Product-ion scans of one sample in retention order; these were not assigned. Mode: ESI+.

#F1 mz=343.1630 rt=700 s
326.847   26
280.871   48
238.931   26
205.034   25
176.961   27
164.126   26
164.078   150
163.074   999
149.057   35
105.032   363

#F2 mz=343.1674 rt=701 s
334.841   31
296.871   28
283.021   40
273.056   22
164.078   139
163.074   999
163.036   58
149.060   31
145.055   41
105.033   255

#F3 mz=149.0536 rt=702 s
130.003   53
105.963   42
105.033   999
104.086   43
97.994   49
77.038   49

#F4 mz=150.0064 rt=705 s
140.949   48
132.004   39
107.085   48
106.033   50
105.032   999
95.048   61
91.053   54
90.901   63
80.992   80
77.036   72

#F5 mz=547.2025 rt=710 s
528.012   48
526.999   93
438.806   53
379.995   42
366.786   35
353.887   34
339.117   52
338.110   184
337.104   999
233.074   147

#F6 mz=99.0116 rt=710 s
96.010   683
90.942   386
87.003   999
80.973   327
77.995   346

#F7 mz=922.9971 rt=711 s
789.988   999
677.976   625
565.960   297
453.948   192
321.931   182
320.918   129
250.920   112
247.931   198
245.936   161
229.917   122

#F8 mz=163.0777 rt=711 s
163.075   999
140.979   100
139.982   59
132.956   45
117.979   46
106.034   57
105.032   720
95.050   48

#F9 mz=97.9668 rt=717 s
96.007   999
87.003   273
80.971   536
77.997   431
74.951   200

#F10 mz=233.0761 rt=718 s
233.077   999
214.941   33
213.024   21
209.063   33
198.910   26
195.912   28
179.140   42
178.964   21
164.982   29
105.033   121

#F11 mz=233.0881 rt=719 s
209.070   787
207.021   412
197.009   999
178.998   375
176.929   237
174.988   337
139.961   225
106.037   400
105.034   961
95.052   275

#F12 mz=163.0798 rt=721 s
139.991   137
127.069   151
118.980   122
117.968   129
106.037   359
105.033   999
97.989   180

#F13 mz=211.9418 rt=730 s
206.934   26
203.908   26
193.930   45
188.928   31
170.914   44
150.063   182
149.059   999
125.982   24
105.032   331
84.961   28

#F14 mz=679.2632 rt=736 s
635.669   40
367.151   59
366.133   230
366.080   51
365.135   999
338.105   168
337.103   500
318.976   51
105.035   59
97.068   41

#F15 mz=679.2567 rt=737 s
655.847   33
607.766   34
593.395   31
402.909   39
366.139   313
365.133   999
338.104   203
337.104   675
315.115   37
149.061   62

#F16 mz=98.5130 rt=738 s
96.009   595
95.913   120
87.003   999
74.952   110

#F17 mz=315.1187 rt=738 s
150.062   110
149.058   999
105.033   104

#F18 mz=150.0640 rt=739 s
150.065   444
131.046   64
123.078   56
105.033   999

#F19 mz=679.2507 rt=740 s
590.664   48
524.342   44
523.760   43
470.021   52
443.106   39
366.140   212
365.136   999
339.106   49
338.106   99
337.106   559

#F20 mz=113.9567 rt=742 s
108.957   144
108.009   65
100.940   130
95.050   56
91.952   42
90.946   999

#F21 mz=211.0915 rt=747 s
194.021   52
188.925   36
182.937   38
180.999   44
150.062   148
150.033   43
149.057   999
123.038   39
105.031   336
95.086   36

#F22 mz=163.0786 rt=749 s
144.100   58
143.941   45
140.985   89
139.962   79
127.031   55
117.069   47
106.035   68
105.033   999
79.016   89

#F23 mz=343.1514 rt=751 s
325.876   24
296.098   21
284.028   23
164.078   117
163.075   999
160.986   25
106.041   37
105.032   247

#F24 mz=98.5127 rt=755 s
96.008   999
87.003   651
74.951   66

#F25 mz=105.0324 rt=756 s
105.033   999
95.051   105
78.043   45
77.038   105

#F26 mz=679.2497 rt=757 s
612.098   35
556.017   35
501.775   45
367.141   46
366.137   282
365.134   999
365.090   65
338.108   71
337.104   489
105.038   38

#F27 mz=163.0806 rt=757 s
141.985   73
139.986   73
131.953   53
117.980   129
105.031   999

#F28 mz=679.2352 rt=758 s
367.136   33
366.142   230
365.135   999
339.099   35
338.113   124
337.105   465
286.073   34
238.998   30
231.273   37
196.049   41

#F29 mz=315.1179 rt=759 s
150.061   133
149.059   999
105.031   101

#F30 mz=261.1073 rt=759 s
261.109   999
238.932   56
237.947   56
232.886   79
216.917   92
214.912   95
213.978   66
170.968   72
154.943   105
136.931   66

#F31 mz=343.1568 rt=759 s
298.991   31
271.860   34
221.044   29
214.986   25
212.983   26
189.089   28
164.077   150
163.074   999
149.058   47
105.033   442

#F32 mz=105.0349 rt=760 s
105.033   999
95.048   130
80.504   117

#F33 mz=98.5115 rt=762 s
97.006   84
96.007   920
87.004   999
86.006   87
85.952   119
77.998   58

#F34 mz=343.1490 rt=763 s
296.095   26
165.080   26
164.079   130
163.074   999
150.060   21
149.057   49
105.032   234

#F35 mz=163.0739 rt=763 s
163.073   999
139.987   57
139.967   64
116.972   66
106.035   117
105.032   552

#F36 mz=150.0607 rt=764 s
150.062   825
136.954   58
122.022   66
106.037   211
105.033   999
95.046   60
89.059   45

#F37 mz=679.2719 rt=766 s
536.024   47
415.850   44
366.142   136
365.134   999
338.112   55
337.105   376
301.845   44
299.135   58
173.035   38
163.075   98

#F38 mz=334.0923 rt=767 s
334.096   63
315.118   26
312.854   24
294.861   27
268.887   21
150.062   188
149.059   999
105.036   36

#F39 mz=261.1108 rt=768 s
261.109   999
231.916   76
227.161   94
224.943   65
201.036   59
197.013   57
168.993   50
136.926   63
129.089   65
105.033   120

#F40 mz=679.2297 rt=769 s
638.947   28
608.197   28
366.141   307
365.135   999
365.022   33
338.107   59
338.072   28
337.106   634
255.023   27
215.021   27

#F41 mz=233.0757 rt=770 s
233.078   999
218.077   57
215.127   47
215.022   77
211.935   42
210.935   31
209.064   131
188.922   34
105.033   68
78.044   33

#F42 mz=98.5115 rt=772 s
96.008   764
87.003   999
80.969   81

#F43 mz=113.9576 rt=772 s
100.944   136
90.946   999

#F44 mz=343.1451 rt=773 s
295.054   33
269.132   33
256.935   30
221.117   35
164.078   226
163.075   999
150.983   40
149.048   35
107.041   32
105.032   231

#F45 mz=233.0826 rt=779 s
218.066   339
217.000   155
214.976   196
209.065   297
198.990   155
179.002   291
164.983   226
160.986   256
105.032   999
102.968   155

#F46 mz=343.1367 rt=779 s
331.226   22
283.026   31
239.002   30
209.038   24
196.020   25
164.079   121
163.074   999
132.989   23
114.120   37
105.032   190

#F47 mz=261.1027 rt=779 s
258.906   439
254.960   512
243.259   634
236.889   999
225.152   707
221.071   731
209.897   390
132.899   560

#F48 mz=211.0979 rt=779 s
206.946   37
204.968   52
195.102   36
168.067   56
150.061   115
149.059   999
123.039   37
116.967   43
106.037   62
105.033   267

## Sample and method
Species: Homo sapiens
MS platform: maXis
Study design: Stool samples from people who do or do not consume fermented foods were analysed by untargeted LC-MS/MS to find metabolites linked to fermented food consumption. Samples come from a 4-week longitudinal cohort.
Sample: material: feces
Dataset: Danone fermentation study
MassIVE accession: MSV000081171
